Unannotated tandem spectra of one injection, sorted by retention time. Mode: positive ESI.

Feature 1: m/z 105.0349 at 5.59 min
89.1381 = 20% | 90.8863 = 13% | 105.0344 = 100%

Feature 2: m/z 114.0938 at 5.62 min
97.2440 = 7% | 103.5087 = 19% | 112.5227 = 6% | 114.0939 = 100%

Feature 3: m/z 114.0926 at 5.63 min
91.0039 = 33% | 96.0869 = 42% | 97.0734 = 39% | 99.0043 = 35% | 114.0931 = 100%

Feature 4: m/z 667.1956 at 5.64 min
131.0916 = 23% | 183.0663 = 21% | 184.0628 = 24% | 252.0111 = 21% | 285.0723 = 21% | 311.1156 = 20% | 337.1079 = 29% | 351.1793 = 27% | 353.0823 = 100% | 354.0811 = 33% | 371.1486 = 23% | 405.1659 = 22% | 665.2724 = 22% | 665.3809 = 33%

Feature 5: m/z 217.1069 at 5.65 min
105.0352 = 100% | 119.0850 = 25% | 137.0596 = 22% | 145.1055 = 15% | 153.0561 = 23% | 159.1080 = 21% | 160.9975 = 23% | 179.0069 = 39% | 183.1389 = 25% | 195.0526 = 30% | 197.0135 = 21% | 198.1187 = 19% | 198.1523 = 30% | 217.1048 = 100%

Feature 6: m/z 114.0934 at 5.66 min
106.9014 = 3% | 114.0935 = 100%

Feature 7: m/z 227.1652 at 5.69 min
99.0477 = 47% | 105.0327 = 100% | 106.0404 = 50% | 123.9405 = 42% | 124.0866 = 44% | 137.0991 = 51% | 149.0595 = 83% | 150.0677 = 48% | 164.9579 = 42% | 173.0878 = 50% | 183.0178 = 63% | 209.1579 = 43% | 211.0971 = 43% | 212.1006 = 64%

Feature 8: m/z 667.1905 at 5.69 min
238.9621 = 35% | 241.0563 = 41% | 313.1347 = 32% | 337.1108 = 38% | 337.7888 = 50% | 338.1045 = 41% | 351.0805 = 34% | 352.2211 = 40% | 353.0803 = 100% | 354.0851 = 48% | 355.0771 = 55% | 365.1374 = 32% | 429.1871 = 45% | 582.3602 = 35%

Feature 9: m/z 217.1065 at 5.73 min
105.0341 = 34% | 160.9940 = 33% | 161.9955 = 51% | 167.0015 = 35% | 174.9574 = 38% | 175.9342 = 35% | 178.9981 = 59% | 181.0036 = 39% | 183.1037 = 60% | 195.0499 = 75% | 196.0005 = 38% | 197.0092 = 33% | 202.1511 = 38% | 217.1048 = 100%

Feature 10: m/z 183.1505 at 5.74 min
97.0674 = 42% | 97.9724 = 45% | 119.0848 = 50% | 123.0524 = 63% | 123.0810 = 37% | 125.0605 = 47% | 127.0760 = 57% | 141.9638 = 100% | 155.0495 = 42% | 159.9704 = 53% | 161.9691 = 40% | 165.1008 = 52% | 170.0569 = 50% | 177.9869 = 39%

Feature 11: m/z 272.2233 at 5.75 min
83.9422 = 14% | 90.0562 = 93% | 90.0731 = 18% | 91.0608 = 19% | 101.0039 = 15% | 105.0308 = 13% | 109.1137 = 15% | 151.1509 = 12% | 184.1919 = 15% | 185.1563 = 17% | 237.1921 = 19% | 248.0815 = 19% | 253.1764 = 32% | 272.2230 = 100%

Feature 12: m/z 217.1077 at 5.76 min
105.0341 = 100% | 117.0716 = 39% | 141.0938 = 32% | 152.9993 = 28% | 160.9902 = 62% | 174.9546 = 34% | 176.1029 = 76% | 181.0864 = 40% | 185.1022 = 44% | 195.0512 = 63% | 197.0127 = 38% | 199.1409 = 29% | 207.0643 = 38% | 215.0198 = 29%

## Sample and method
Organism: Homo sapiens
Acquired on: maXis
Preparation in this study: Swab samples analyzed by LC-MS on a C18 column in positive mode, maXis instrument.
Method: C18 column, positive mode, maXis
Material: surfboard swab
Title: Surferbiome London
